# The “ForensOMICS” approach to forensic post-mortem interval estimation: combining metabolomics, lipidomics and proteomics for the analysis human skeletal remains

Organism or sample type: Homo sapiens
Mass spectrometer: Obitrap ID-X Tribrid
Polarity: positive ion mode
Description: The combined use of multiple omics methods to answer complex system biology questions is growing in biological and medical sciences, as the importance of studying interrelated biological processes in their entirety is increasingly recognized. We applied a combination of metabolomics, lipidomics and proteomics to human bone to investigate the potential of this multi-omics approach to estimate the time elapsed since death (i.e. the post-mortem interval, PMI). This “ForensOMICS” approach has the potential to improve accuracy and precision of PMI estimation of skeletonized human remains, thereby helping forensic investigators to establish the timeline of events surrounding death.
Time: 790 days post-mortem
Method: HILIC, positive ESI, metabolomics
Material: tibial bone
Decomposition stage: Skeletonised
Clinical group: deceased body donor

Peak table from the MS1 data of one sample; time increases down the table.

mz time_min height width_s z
173.462 0.04 1.3e5 4 -
173.461 0.12 9.0e4 4 -
261.130 0.24 5.5e4 11 -
173.460 0.33 1.1e5 7 -
492.376 0.35 6.0e4 27 -
564.070 0.35 5.9e4 4 -
885.547 0.35 5.9e4 3 -
453.784 0.35 4.9e4 4 -
628.383 0.35 4.8e4 8 -
173.462 0.36 1.7e5 4 -
173.460 0.44 1.2e5 6 -
577.867 0.46 1.2e5 6 -
611.052 0.46 8.4e4 18 -
600.381 0.46 4.9e4 19 -
173.460 0.51 1.5e5 5 -
145.097 0.57 3.2e5 24 -
731.958 0.57 1.4e5 4 -
666.420 0.57 1.2e5 2 -
819.509 0.57 1.0e5 3 -
173.463 0.57 9.9e4 4 -
612.503 0.57 9.1e4 5 -
305.156 0.57 8.6e4 2 -
880.613 0.57 7.8e4 5 -
261.130 0.57 6.6e4 3 -
598.418 0.57 5.4e4 10 -
453.784 0.68 4.8e4 8 -
145.097 0.69 2.8e5 6 -
636.444 0.70 8.6e4 5 -
597.750 0.70 8.1e4 11 -
173.460 0.71 2.2e5 2 -
596.376 0.71 1.3e5 5 -
621.768 0.71 1.3e5 9 -
651.119 0.71 8.0e4 5 -
554.392 0.71 7.6e4 3 -
637.113 0.71 7.3e4 5 -
597.045 0.71 6.6e4 8 -
627.434 0.71 6.4e4 6 -
528.906 0.71 5.4e4 6 -
600.381 0.71 5.2e4 10 -
744.451 0.71 5.0e4 6 -
754.473 0.71 5.0e4 5 -
661.485 0.71 4.9e4 3 -
732.508 0.71 4.8e4 5 -
524.373 0.72 1.0e5 7 -
800.558 0.72 6.2e4 3 -
567.694 0.73 6.8e4 21 -
820.010 0.73 6.7e4 9 -
539.717 0.73 6.3e4 6 -
489.815 0.73 4.7e4 6 -
173.463 0.80 7.4e4 7 -
519.375 0.92 4.8e4 11 -
173.462 1.05 8.2e4 8 -
145.097 1.12 3.2e5 28 -
173.460 1.12 1.8e5 5 -
841.521 1.16 6.8e4 10 -
784.488 1.16 5.8e4 8 -
217.104 1.17 8.4e4 4 -
880.111 1.17 7.9e4 17 -
261.130 1.17 6.9e4 5 -
731.457 1.18 1.9e5 8 2
753.469 1.18 1.8e5 4 2
775.483 1.18 1.7e5 4 2
687.932 1.18 1.5e5 8 2
401.261 1.18 1.5e5 3 -
511.326 1.18 1.4e5 4 2
822.069 1.18 1.4e5 4 -
469.360 1.18 1.2e5 3 -
797.997 1.18 9.9e4 4 -
901.623 1.18 9.2e4 5 -
844.082 1.18 8.9e4 8 -
612.425 1.18 8.4e4 3 3
819.508 1.18 8.0e4 4 1
921.688 1.18 8.0e4 3 -
479.642 1.18 7.8e4 3 -
665.795 1.18 7.6e4 5 -
614.482 1.18 7.5e4 4 -
892.538 1.18 6.9e4 3 1
305.156 1.18 6.6e4 5 -
924.639 1.18 6.6e4 6 -
436.399 1.18 6.5e4 5 -
863.535 1.18 6.4e4 4 2
885.547 1.18 6.4e4 7 -
710.447 1.18 6.4e4 4 -
622.394 1.18 6.2e4 12 -
600.466 1.18 6.0e4 4 -
597.045 1.18 5.6e4 8 -
640.737 1.18 5.3e4 10 -
583.743 1.18 5.1e4 11 -
950.723 1.18 5.1e4 3 -
908.552 1.18 4.9e4 3 -
349.183 1.18 4.7e4 5 -
453.416 1.18 4.7e4 7 -
582.704 1.18 4.6e4 4 -
464.298 1.29 9.3e4 8 -
173.461 1.32 2.1e5 3 -
519.375 1.34 5.1e4 12 -
493.984 1.43 1.4e5 10 -
528.906 1.43 5.4e4 9 -
173.461 1.46 1.7e5 6 -
392.748 1.46 5.0e4 8 -
668.073 1.50 7.2e4 4 1
505.090 1.51 5.8e4 3 -
738.588 1.56 8.0e4 4 2
796.630 1.56 6.0e4 4 2
491.291 1.57 2.7e5 5 -
767.609 1.57 5.4e4 5 2
651.526 1.58 4.6e4 3 -
832.238 1.60 3.2e5 4 1
492.295 1.60 1.3e5 5 -
906.257 1.60 1.1e5 4 1
709.568 1.60 8.6e4 4 2
636.444 1.60 8.0e4 6 -
980.275 1.60 7.9e4 5 1
607.390 1.60 6.9e4 9 -
393.209 1.60 6.3e4 3 -
764.570 1.60 6.0e4 4 -
349.183 1.60 5.4e4 11 -
543.339 1.60 4.9e4 3 -
764.534 1.60 4.6e4 3 -
737.500 1.61 1.7e5 5 1
644.490 1.61 1.3e5 5 -
709.378 1.61 1.2e5 6 1
149.213 1.61 7.5e4 3 -
694.493 1.61 6.4e4 5 -
149.324 1.61 6.3e4 3 -
170.122 1.61 6.0e4 5 -
170.118 1.61 5.9e4 5 -
706.493 1.62 7.7e4 5 -
707.492 1.63 1.4e5 5 -
672.833 1.63 8.5e4 3 -
662.831 1.63 8.2e4 4 -
643.149 1.63 6.3e4 3 3
702.211 1.63 5.6e4 5 -
781.582 1.63 5.2e4 2 -
751.522 1.63 4.8e4 4 -
628.193 1.64 7.2e4 4 -
702.411 1.64 5.6e4 5 -
762.555 1.64 5.5e4 5 -
679.446 1.65 7.6e4 5 -
638.519 1.66 3.4e5 3 1
668.530 1.66 2.3e5 3 -
872.701 1.66 2.1e5 2 -
550.466 1.66 1.9e5 6 -
624.503 1.66 1.8e5 4 -
536.487 1.66 1.8e5 3 -
839.623 1.66 1.7e5 3 -
580.476 1.66 1.7e5 3 -
680.409 1.66 1.5e5 5 -
607.093 1.66 1.4e5 2 -
554.175 1.66 1.3e5 2 -
492.426 1.66 1.2e5 4 -
475.098 1.66 1.2e5 2 -
506.440 1.66 1.1e5 4 -
696.473 1.66 1.1e5 6 -
524.373 1.66 9.5e4 5 -
663.159 1.66 8.3e4 3 -
462.415 1.66 8.0e4 5 -
897.665 1.66 6.8e4 4 -
868.642 1.66 5.8e4 4 -
726.607 1.67 3.4e5 3 1
770.633 1.67 3.4e5 3 1
858.686 1.67 2.9e5 3 1
682.581 1.67 2.7e5 3 1
623.384 1.67 2.5e5 6 1
594.492 1.67 2.3e5 4 -
566.461 1.67 2.1e5 3 1
580.513 1.67 1.9e5 3 -
712.556 1.67 1.3e5 4 -
419.036 1.67 1.2e5 3 -
536.450 1.67 1.0e5 4 -
360.977 1.68 3.6e5 5 -
610.488 1.68 3.5e5 3 1
389.362 1.68 3.5e5 3 -
587.445 1.68 3.3e5 3 -
447.404 1.68 3.2e5 6 1
586.437 1.68 3.0e5 6 -
543.421 1.68 2.7e5 6 -
522.435 1.68 2.6e5 3 -
932.722 1.68 2.5e5 3 -
477.414 1.68 2.5e5 2 -
463.398 1.68 2.5e5 4 -
478.446 1.68 2.4e5 3 -
308.043 1.68 2.3e5 4 -
421.408 1.68 2.3e5 4 -
518.368 1.68 2.3e5 3 1
874.681 1.68 2.2e5 3 1
473.317 1.68 2.0e5 4 -
759.600 1.68 2.0e5 5 -
403.232 1.68 2.0e5 3 -
810.602 1.68 1.9e5 2 2
919.672 1.68 1.9e5 8 -
455.370 1.68 1.9e5 5 -
371.315 1.68 1.9e5 3 -
474.313 1.68 1.6e5 3 -
406.388 1.68 1.5e5 4 -
879.609 1.68 1.5e5 3 -
478.410 1.68 1.5e5 6 -
902.713 1.68 1.5e5 3 -
731.456 1.68 1.5e5 3 -
510.461 1.68 1.5e5 6 -
